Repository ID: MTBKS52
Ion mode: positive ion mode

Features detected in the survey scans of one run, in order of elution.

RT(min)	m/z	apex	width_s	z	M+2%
9.72	111.525	1.7e1	27	-	-
9.77	143.964	1.5e1	6	-	-
9.78	186.959	4.9e1	6	-	-
9.78	943.815	1.7e1	6	1	-
9.78	115.966	1.5e1	5	-	-
9.78	943.627	1.5e1	5	-	-
9.79	115.969	2.0e1	4	-	-
9.81	953.209	1.8e1	6	-	-
9.83	1179.522	2.5e1	3	-	-
9.83	111.988	2.2e1	6	-	-
9.84	141.961	4.2e1	12	-	-
9.84	241.874	1.9e1	6	-	-
9.84	111.523	1.7e1	17	-	-
9.84	953.025	1.5e1	5	-	-
9.85	184.984	2.0e1	6	-	-
9.88	130.009	1.5e1	6	-	-
9.89	183.078	5.3e1	4	-	-
9.89	143.964	1.5e1	10	-	-
9.89	158.004	3.2e1	27	-	-
9.95	113.968	5.7e1	31	-	-
9.97	110.023	3.0e1	35	-	-
9.98	111.989	1.7e1	14	-	-
10.00	100.514	2.1e1	27	-	-
10.01	186.961	4.6e1	5	-	-
10.01	139.991	2.5e1	11	-	-
10.04	130.970	4.1e1	46	-	-
10.04	184.982	1.8e1	6	-	-
10.04	130.014	1.5e1	4	-	-
10.08	446.228	6.9e1	7	-	-
10.08	416.198	2.9e1	4	-	-
10.09	154.992	2.1e1	5	-	-
10.13	318.287	7.3e1	8	-	-
10.13	111.525	2.3e1	13	-	-
10.16	346.277	6.5e1	11	-	-
10.16	141.962	4.3e1	10	-	-
10.16	186.956	3.9e1	9	-	-
10.16	115.970	2.5e1	9	-	-
10.17	110.021	2.4e1	13	-	-
10.17	100.514	2.3e1	15	-	-
10.18	293.201	2.6e1	4	-	-
10.18	191.181	1.9e1	4	-	-
10.22	143.961	1.7e1	6	-	-
10.25	112.018	5.8e1	4	-	-
10.26	1033.446	2.3e1	5	-	-
10.27	158.962	8.5e1	6	-	-
10.27	337.218	7.2e1	4	-	-
10.27	158.002	3.0e1	4	-	-
10.30	261.213	8.1e1	8	-	-
10.30	415.189	2.2e1	6	-	-
10.30	406.157	1.6e1	3	-	-
10.31	366.132	4.8e1	7	2	-
10.32	366.126	5.2e1	4	-	-
10.32	309.193	1.6e1	3	-	-
10.32	368.635	1.6e1	6	-	-
10.32	677.329	6.2e1	5	1	11
10.32	704.275	4.3e1	5	2	-
10.32	515.295	4.1e1	4	-	-
10.32	569.207	2.6e1	3	-	-
10.32	733.234	2.1e1	8	-	-
10.32	102.020	1.7e1	5	-	-
10.33	335.242	7.3e1	6	-	-
10.33	705.283	6.3e1	6	2	-
10.33	571.200	3.1e1	8	-	-
10.33	733.255	2.9e1	6	-	-
10.34	404.308	4.7e1	4	-	-
10.34	706.278	3.4e1	6	2	-
10.35	498.287	3.6e1	3	-	-
10.35	111.524	1.9e1	3	-	-
10.37	110.022	2.6e1	15	-	-
10.38	381.247	6.4e1	12	-	-
10.38	404.317	5.1e1	8	-	-
10.39	382.240	2.2e1	7	-	-
10.39	115.969	1.9e1	16	-	-
10.41	128.954	3.3e1	16	-	-
10.41	139.990	2.5e1	12	-	-
10.42	158.001	2.6e1	4	-	-
10.43	316.314	1.8e1	7	-	-
10.44	186.956	3.2e1	5	-	-
10.44	111.526	2.4e1	5	-	-
10.47	493.244	1.7e1	4	-	-
10.47	130.013	1.6e1	10	-	-
10.49	111.985	1.7e1	5	-	-
10.49	492.245	4.8e1	7	-	-
10.49	139.992	2.5e1	7	-	-
10.49	540.275	2.4e1	8	-	-
10.51	110.024	2.2e1	7	-	-
10.52	184.981	1.4e1	3	-	-
10.54	113.968	5.0e1	28	-	-
10.54	480.285	2.1e1	4	-	-
10.55	460.251	2.4e1	4	-	-
10.55	415.196	2.1e1	4	-	-
10.56	703.785	2.3e1	5	-	-
10.56	627.215	1.9e1	2	-	-
10.57	367.630	5.3e1	6	-	-
10.58	733.243	6.2e1	6	1	-
10.58	366.133	4.5e1	7	-	-
10.58	678.321	3.5e1	5	-	-
10.58	568.204	1.9e1	8	-	-
10.58	229.141	1.7e1	5	-	-
10.58	1408.546	1.6e1	4	-	-
10.58	730.738	1.4e1	5	-	-
10.59	243.204	6.2e1	8	-	-
10.59	595.247	5.8e1	8	-	-
10.60	1044.420	5.1e1	5	-	-
10.60	498.287	3.9e1	4	-	-
10.60	1042.931	3.9e1	4	2	-
10.60	286.109	3.1e1	6	-	-
10.60	1378.588	3.0e1	4	-	-
10.60	779.237	2.8e1	5	-	-
10.60	707.267	6.1e1	3	-	-
10.60	715.286	5.7e1	5	-	-
10.60	633.230	5.0e1	5	1	-
10.60	1353.608	4.5e1	7	1	-
10.60	728.252	2.9e1	3	-	-
10.60	368.623	2.4e1	6	-	-
10.60	285.112	1.9e1	5	-	-
10.61	704.780	8.4e1	5	-	-
10.61	673.253	7.1e1	7	-	-
10.61	722.373	5.6e1	4	-	-
10.61	703.284	3.0e1	5	-	-
10.61	139.995	2.7e1	4	-	-
10.61	772.245	1.9e1	6	-	-
10.61	781.249	1.5e1	4	-	-
10.63	468.285	5.2e1	6	-	-
10.64	1152.566	6.6e1	6	-	-
10.65	115.969	1.8e1	8	-	-
10.65	478.258	6.0e1	6	-	-
10.65	458.238	4.5e1	6	-	-
10.66	130.969	2.8e1	7	-	-
10.66	617.220	2.7e1	3	-	-
10.67	432.189	3.0e1	7	-	-
10.67	450.193	1.8e1	4	-	-
10.68	304.287	2.4e1	4	-	-
10.71	452.218	5.1e1	3	-	-
10.71	158.004	2.5e1	7	-	-
10.71	287.609	2.0e1	5	-	-
10.73	540.273	8.4e1	4	1	-
10.73	186.954	2.6e1	4	-	-
10.73	545.242	2.0e1	5	-	-
10.73	182.972	1.8e1	2	-	-
10.74	452.215	6.3e1	5	1	-
10.74	412.184	4.4e1	7	-	-
10.74	617.192	3.6e1	4	-	-
10.74	156.985	1.4e1	7	-	-
10.75	143.964	2.2e1	8	-	-
10.76	286.613	2.6e1	6	-	-
10.80	130.011	1.7e1	22	-	-
10.80	140.993	1.5e1	5	-	-
10.81	128.954	3.1e1	12	-	-
10.81	775.376	2.8e1	4	-	-
10.81	110.021	2.7e1	20	-	-
10.84	139.991	3.6e1	40	-	-
10.84	130.971	2.9e1	5	-	-
10.84	130.015	1.8e1	5	-	-
10.84	792.398	1.5e1	9	-	-
10.86	141.960	3.7e1	18	-	-
10.86	111.523	2.6e1	28	-	-
10.87	158.962	7.9e1	9	-	-
10.87	158.003	3.2e1	8	-	-
10.87	145.949	1.8e1	6	-	-
10.89	241.879	2.1e1	4	-	-
10.90	128.958	3.1e1	5	-	-
10.90	100.513	2.5e1	24	-	-
10.91	776.378	1.9e1	7	-	-
10.92	154.992	1.6e1	8	-	-
10.94	775.365	4.4e1	10	-	-
10.95	595.249	6.9e1	8	-	-
10.97	158.965	6.3e1	5	-	-
10.97	333.125	3.2e1	5	-	-
10.97	648.146	1.4e1	7	-	-
10.98	617.220	3.1e1	8	1	-
10.98	351.139	3.2e1	5	-	-
10.98	531.373	1.5e1	4	-	-
10.99	775.376	4.3e1	7	1	-
10.99	233.147	1.8e1	2	-	-
11.00	128.956	2.8e1	14	-	-
11.01	140.998	1.6e1	4	-	-
11.02	158.963	6.5e1	32	-	-
11.03	112.522	1.7e1	6	-	-
11.04	494.294	2.9e1	7	-	-
11.04	113.968	3.8e1	21	1	-
11.04	432.856	2.7e1	3	-	-
11.05	158.006	2.2e1	22	-	-
11.07	111.988	1.8e1	5	-	-
11.07	154.987	1.6e1	4	-	-
11.09	701.328	4.4e1	5	-	-
11.10	559.134	2.7e1	3	-	-
11.11	100.514	2.9e1	10	-	-
11.11	1009.426	2.3e1	6	-	-
11.12	469.202	4.7e1	5	-	-
11.12	506.221	4.1e1	5	-	-
11.14	184.984	2.6e1	7	-	-
11.16	186.960	2.9e1	3	-	-
11.19	291.184	6.8e1	5	-	-
11.19	102.020	1.7e1	3	-	-
11.20	140.992	1.7e1	6	-	-
11.21	141.964	4.1e1	6	-	-
11.21	410.147	1.4e1	4	-	-
11.22	128.954	2.9e1	13	-	-
11.22	775.362	2.7e1	5	-	-
